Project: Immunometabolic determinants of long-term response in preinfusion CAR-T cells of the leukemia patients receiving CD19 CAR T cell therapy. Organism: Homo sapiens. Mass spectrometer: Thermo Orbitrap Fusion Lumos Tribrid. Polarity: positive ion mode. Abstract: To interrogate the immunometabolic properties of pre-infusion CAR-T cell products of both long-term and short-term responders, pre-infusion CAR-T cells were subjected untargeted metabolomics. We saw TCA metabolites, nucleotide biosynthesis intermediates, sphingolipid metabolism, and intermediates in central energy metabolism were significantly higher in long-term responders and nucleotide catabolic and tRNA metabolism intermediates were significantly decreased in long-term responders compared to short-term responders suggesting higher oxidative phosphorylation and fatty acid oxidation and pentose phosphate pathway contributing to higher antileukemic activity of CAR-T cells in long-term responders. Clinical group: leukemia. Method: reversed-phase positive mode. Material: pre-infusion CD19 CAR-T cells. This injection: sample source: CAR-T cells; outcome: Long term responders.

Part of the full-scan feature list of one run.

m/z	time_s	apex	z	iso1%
200.972	3	1.6e6	-	-
131.974	3	1.5e6	-	-
155.974	3	1.4e6	-	-
139.963	3	1.4e6	-	-
126.972	3	9.9e5	-	-
139.988	3	8.9e5	-	-
162.998	3	8.8e5	-	-
111.968	3	8.8e5	-	-
154.967	3	8.2e5	-	-
154.990	3	6.7e5	-	-
156.966	3	6.6e5	-	-
165.983	3	6.3e5	-	-
148.977	3	6.1e5	-	-
140.962	3	6.1e5	-	-
182.962	3	5.9e5	-	-
116.972	3	5.7e5	-	-
186.981	3	5.4e5	-	-
161.969	3	5.4e5	-	-
146.961	3	5.4e5	-	-
117.959	3	5.2e5	-	-
142.959	3	5.2e5	-	-
112.967	3	4.7e5	-	-
171.993	3	4.5e5	-	-
140.996	3	4.4e5	-	-
140.951	3	4.1e5	-	-
195.993	3	3.5e5	-	-
114.964	3	3.5e5	-	-
178.991	3	3.3e5	-	-
145.954	3	3.2e5	-	-
142.967	3	3.1e5	-	-
144.982	3	3.1e5	-	-
163.965	3	3.1e5	-	-
138.066	3	2.9e5	-	-
287.889	3	2.9e5	-	-
125.964	3	2.8e5	-	-
276.897	3	2.6e5	-	-
173.985	3	2.3e5	-	-
137.964	3	2.2e5	-	-
118.967	3	2.1e5	-	-
129.959	3	2.0e5	-	-
201.972	3	2.0e5	-	-
152.057	3	2.0e5	-	-
137.046	3	1.9e5	-	-
139.982	3	1.6e6	-	-
172.977	3	1.4e6	-	-
114.971	3	1.2e6	-	-
131.118	3	8.5e5	-	-
132.004	3	7.8e5	-	-
223.988	3	7.3e5	-	-
176.972	3	6.8e5	-	-
141.066	3	6.5e5	-	-
236.939	3	6.4e5	-	-
150.014	3	6.3e5	-	-
193.930	3	5.9e5	-	-
135.117	3	5.9e5	-	-
127.039	3	5.9e5	-	-
122.019	3	5.2e5	-	-
145.035	3	4.8e5	-	-
172.956	3	4.0e5	-	-
131.930	3	4.0e5	-	-
169.977	3	3.5e5	-	-
149.940	3	2.3e5	-	-
126.955	3	2.1e5	-	-
116.053	3	1.9e5	-	-
138.986	3	1.9e5	-	-
136.022	3	1.8e5	-	-
167.977	4	2.3e5	-	-
120.024	4	5.0e5	-	-
137.987	4	2.2e5	-	-
116.107	4	2.1e5	-	-
118.086	5	1.5e6	-	-
123.055	5	1.0e6	-	-
130.008	5	7.4e5	-	-
113.060	5	7.2e5	1	9
115.075	6	9.5e5	-	-
157.122	6	7.7e5	-	-
113.107	7	1.6e6	1	7
127.087	7	7.9e5	-	-
126.055	7	5.4e5	-	-
118.086	7	1.6e6	-	-
129.102	7	4.6e5	-	-
136.971	7	2.2e5	-	-
171.138	9	9.4e5	-	-
115.075	9	8.8e5	-	-
167.107	9	7.6e5	-	-
149.060	9	5.4e5	-	-
171.102	9	3.7e5	-	-
138.969	9	2.5e5	-	-
127.039	10	7.6e5	-	-
111.080	10	6.2e5	-	-
155.070	10	4.4e5	-	-
113.023	10	4.1e5	-	-
131.081	10	4.0e5	-	-
116.071	10	3.6e5	-	-
164.057	10	3.1e5	-	-
124.052	11	1.5e6	-	-
139.112	11	8.1e5	-	-
135.945	11	5.2e5	-	-
131.052	11	4.8e5	-	-
128.071	11	3.7e5	-	-
268.104	11	2.8e5	-	-
169.061	11	2.5e5	-	-
111.055	12	5.9e5	-	-
118.943	12	5.6e5	-	-
137.071	12	2.6e5	-	-
178.286	12	2.4e5	-	-
151.050	12	2.0e5	-	-
130.050	12	7.4e5	-	-
129.066	12	7.2e5	-	-
124.039	12	7.1e5	-	-
129.055	12	3.2e5	-	-
199.133	12	1.9e5	-	-
114.055	13	8.6e5	-	-
127.050	13	4.8e5	-	-
213.149	13	2.4e5	-	-
169.035	13	1.9e5	-	-
139.075	13	9.6e5	-	-
135.945	13	6.1e5	-	-
144.066	13	4.2e5	-	-
148.019	13	2.4e5	-	-
165.055	13	1.8e5	-	-
118.086	14	1.6e6	-	-
139.982	14	1.2e6	-	-
127.039	14	9.0e5	-	-
115.050	14	6.4e5	-	-
110.060	14	2.6e5	-	-
102.013	14	2.3e5	-	-
141.066	14	1.1e6	-	-
153.091	14	6.7e5	1	13
185.154	14	6.2e5	-	-
139.050	14	5.9e5	-	-
138.055	14	3.3e5	-	-
108.044	14	2.4e5	-	-
537.166	14	2.1e5	-	-
127.087	15	7.9e5	-	-
149.045	15	7.2e5	-	-
115.075	15	7.0e5	-	-
197.154	15	4.9e5	-	-
169.086	15	4.6e5	-	-
122.060	15	2.4e5	-	-
137.132	16	9.5e5	-	-
389.112	16	4.6e5	-	-
137.079	16	2.0e5	-	-
131.052	16	5.0e5	-	-
185.092	16	5.0e5	-	-
157.086	16	4.4e5	-	-
143.070	16	4.0e5	-	-
462.147	16	3.6e5	-	-
153.066	16	3.5e5	-	-
178.284	16	3.0e5	-	-
136.076	16	2.5e5	-	-
200.173	16	1.8e5	-	-
171.076	17	6.0e5	-	-
125.036	17	5.8e5	-	-
167.055	17	5.7e5	-	-
113.071	17	5.3e5	-	-
227.201	17	2.2e5	-	-
331.002	17	2.0e5	-	-
124.039	17	8.0e5	-	-
138.066	17	2.5e5	-	-
130.050	18	7.7e5	-	-
135.044	18	7.5e5	-	-
137.132	19	1.0e6	-	-
112.039	19	3.2e5	-	-
213.185	19	2.1e5	-	-
139.982	20	1.2e6	-	-
141.066	20	1.1e6	-	-
123.117	20	4.4e5	-	-
183.077	20	2.2e5	-	-
145.097	20	3.5e5	-	-
371.079	20	3.2e5	-	-
177.956	20	2.1e5	-	-
160.060	20	2.1e5	-	-
118.943	21	6.7e5	-	-
136.953	21	2.9e5	-	-
107.950	21	2.3e5	-	-
199.169	22	1.2e6	-	-
178.286	22	2.5e5	-	-
140.071	23	2.2e5	-	-
113.107	24	1.1e6	-	-
131.052	24	4.6e5	-	-
137.132	25	9.5e5	-	-
125.036	25	6.0e5	-	-
125.071	26	4.5e5	-	-
137.065	26	4.5e5	-	-
167.090	26	2.1e5	-	-
137.132	26	9.8e5	-	-
115.050	26	6.1e5	-	-
201.087	26	2.0e5	-	-
129.066	27	7.3e5	-	-
117.055	27	2.3e5	-	-
127.039	28	9.4e5	-	-
446.121	28	7.2e5	-	-
130.050	28	8.1e5	-	-
255.232	28	1.9e5	-	-
113.035	29	9.1e5	-	-
145.068	29	5.1e5	-	-
178.284	29	2.8e5	-	-
158.081	29	2.5e5	-	-
125.036	30	6.6e5	-	-
